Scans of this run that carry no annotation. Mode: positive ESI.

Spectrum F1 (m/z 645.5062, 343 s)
<peaks>
175.111=105
195.099=64
207.099=450
208.098=86
223.061=57
229.075=56
247.130=90
317.206=113
319.221=69
333.171=111
335.219=999
336.222=278
351.177=85
369.207=72
</peaks>

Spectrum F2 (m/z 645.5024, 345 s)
<peaks>
207.098=839
208.105=125
247.130=129
295.154=116
313.179=131
317.210=230
319.226=110
335.219=999
336.221=192
351.183=164
352.189=110
358.153=110
371.128=112
447.175=112
</peaks>

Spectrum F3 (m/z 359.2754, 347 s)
<peaks>
151.032=114
163.075=109
189.087=231
229.117=111
230.126=999
231.098=93
231.132=112
232.138=128
247.129=125
262.118=95
271.132=248
279.187=108
295.148=83
341.205=97
</peaks>

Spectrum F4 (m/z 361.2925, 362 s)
<peaks>
117.074=114
175.108=311
190.095=622
192.066=116
205.153=120
222.079=149
230.090=145
231.099=999
232.101=202
318.242=238
341.211=234
342.218=200
359.178=221
359.221=473
</peaks>

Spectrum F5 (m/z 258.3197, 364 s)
<peaks>
147.079=204
170.047=280
189.157=357
200.924=189
211.058=316
239.166=219
242.083=189
249.039=214
256.264=240
256.300=999
</peaks>

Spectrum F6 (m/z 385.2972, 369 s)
<peaks>
149.057=244
161.097=208
210.122=203
211.066=213
217.085=330
222.131=240
242.996=235
253.152=285
297.153=208
339.197=271
340.194=280
382.205=226
383.202=999
385.294=344
</peaks>

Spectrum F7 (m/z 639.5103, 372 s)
<peaks>
117.005=925
242.166=944
271.150=888
283.204=944
297.171=814
319.224=851
409.184=999
480.079=888
481.083=944
485.251=833
509.980=870
542.521=981
626.203=833
637.737=925
</peaks>

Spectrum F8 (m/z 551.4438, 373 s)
<peaks>
269.204=735
271.153=749
272.955=694
295.017=597
298.101=624
343.183=694
391.048=818
429.131=624
465.239=999
467.145=610
478.254=582
527.006=652
527.184=610
551.438=610
</peaks>

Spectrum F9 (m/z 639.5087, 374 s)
<peaks>
175.076=617
199.099=592
199.157=580
219.124=641
287.145=999
315.059=592
361.218=950
467.129=666
492.184=580
554.289=752
594.810=580
606.862=728
636.469=580
637.356=604
</peaks>

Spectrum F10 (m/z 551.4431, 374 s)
<peaks>
173.097=999
199.092=577
235.128=661
243.081=633
258.108=605
263.134=704
279.233=619
287.152=577
337.245=704
341.063=661
367.175=591
425.221=619
467.280=591
531.094=746
</peaks>

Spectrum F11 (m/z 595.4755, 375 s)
<peaks>
151.042=535
177.109=535
184.964=607
185.118=607
186.086=523
213.066=666
222.797=535
263.050=523
361.221=559
363.312=559
509.281=999
532.043=547
535.339=535
593.683=773
</peaks>

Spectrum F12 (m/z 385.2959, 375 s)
<peaks>
105.073=703
211.064=671
223.106=734
277.106=827
295.125=780
299.159=999
313.159=656
327.135=624
334.132=687
337.173=703
337.231=718
339.192=718
357.939=687
367.221=671
</peaks>

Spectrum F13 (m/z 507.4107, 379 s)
<peaks>
140.078=560
142.061=682
186.961=572
199.117=609
235.073=731
243.075=560
273.968=585
377.205=572
407.167=597
421.227=694
422.215=560
423.233=999
487.832=560
505.255=645
</peaks>

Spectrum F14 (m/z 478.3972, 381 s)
<peaks>
107.085=412
207.068=438
219.088=421
243.096=421
285.135=605
328.229=421
332.954=456
364.203=403
364.883=456
381.199=824
434.260=999
449.283=789
450.283=447
475.399=570
</peaks>

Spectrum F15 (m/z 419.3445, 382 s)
<peaks>
93.892=810
127.150=826
153.018=913
155.063=775
173.017=793
205.108=810
220.116=895
229.146=861
255.090=947
293.150=810
308.167=930
325.222=982
342.198=793
344.676=999
</peaks>

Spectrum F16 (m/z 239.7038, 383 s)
<peaks>
107.087=165
142.067=178
143.072=192
148.046=208
149.120=175
151.091=219
167.076=188
180.054=168
198.113=172
203.106=326
204.117=948
218.102=165
218.134=531
225.142=999
</peaks>

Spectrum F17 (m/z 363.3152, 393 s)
<peaks>
158.965=771
163.157=742
213.088=785
215.147=685
226.957=728
252.143=600
257.077=585
263.094=614
271.325=685
286.321=956
303.064=642
315.181=713
319.220=642
361.235=999
</peaks>

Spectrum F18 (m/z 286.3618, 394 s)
<peaks>
93.996=624
142.048=767
152.841=999
163.009=820
189.143=856
191.187=785
197.050=839
202.092=624
223.114=678
242.788=928
247.167=660
265.069=660
284.288=660
284.329=696
</peaks>

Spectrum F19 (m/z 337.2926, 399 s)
<peaks>
121.065=115
145.098=136
177.128=138
202.159=109
205.124=142
207.097=304
213.032=113
236.139=177
250.007=113
277.192=119
291.196=999
292.194=376
335.186=125
335.240=142
</peaks>

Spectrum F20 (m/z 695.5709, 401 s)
<peaks>
174.863=69
179.077=74
231.139=84
355.229=73
359.218=999
359.276=69
360.220=338
363.254=73
364.438=71
379.228=102
559.783=84
649.115=74
661.426=71
693.474=114
</peaks>

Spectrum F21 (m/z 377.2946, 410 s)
<peaks>
109.103=403
121.095=470
229.078=451
251.081=375
261.145=365
267.193=423
267.225=375
286.908=403
289.120=375
302.960=432
356.080=413
358.250=432
359.222=375
375.241=999
</peaks>

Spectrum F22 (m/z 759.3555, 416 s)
<peaks>
167.066=46
297.074=47
361.242=46
391.106=999
391.241=74
392.109=250
392.709=52
393.113=117
393.163=53
409.116=89
556.867=56
614.750=60
706.836=48
756.478=82
</peaks>

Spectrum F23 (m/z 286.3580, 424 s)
<peaks>
67.931=353
91.124=229
191.068=261
194.976=274
226.128=242
232.919=229
237.984=366
262.206=287
268.152=392
268.300=660
269.221=346
284.170=477
284.291=242
284.330=999
</peaks>

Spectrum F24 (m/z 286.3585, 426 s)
<peaks>
105.068=242
108.902=333
124.006=266
142.933=309
151.077=381
161.061=254
161.129=254
220.934=266
231.059=339
240.230=303
248.174=297
268.304=527
284.299=321
284.331=999
</peaks>

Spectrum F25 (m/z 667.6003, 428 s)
<peaks>
345.202=117
345.240=999
346.205=39
346.243=185
664.466=32
</peaks>

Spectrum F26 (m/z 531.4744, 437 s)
<peaks>
177.079=765
183.140=808
206.923=765
207.101=808
287.153=765
324.909=765
360.316=744
388.453=956
427.280=914
465.334=999
472.214=978
529.454=786
</peaks>

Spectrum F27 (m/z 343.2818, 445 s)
<peaks>
105.135=281
124.124=315
131.942=328
171.125=335
184.022=342
197.122=295
241.150=288
253.104=355
288.092=302
295.231=315
307.695=362
340.719=335
341.175=999
341.260=355
</peaks>

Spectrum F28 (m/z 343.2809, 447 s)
<peaks>
98.035=537
131.083=570
143.064=591
145.101=591
152.944=559
172.055=537
181.113=580
196.113=698
203.841=559
214.091=602
278.965=516
311.177=570
340.668=570
341.209=999
</peaks>

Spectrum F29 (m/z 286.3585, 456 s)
<peaks>
129.069=597
157.103=528
209.115=563
220.934=494
242.921=471
243.231=505
243.979=436
253.094=425
267.166=631
271.229=586
284.294=608
284.333=999
</peaks>

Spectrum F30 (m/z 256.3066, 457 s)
<peaks>
61.085=774
137.097=676
160.007=732
167.080=591
174.151=619
178.891=619
178.990=676
200.198=577
204.102=577
214.009=577
214.915=999
218.089=633
219.207=661
239.145=647
</peaks>

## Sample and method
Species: Cyanobacteria
MS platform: maXis
Preparation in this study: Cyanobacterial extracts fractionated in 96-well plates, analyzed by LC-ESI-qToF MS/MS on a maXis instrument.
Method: LC-ESI-qToF MS/MS, maXis
Data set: Cyanobacteria
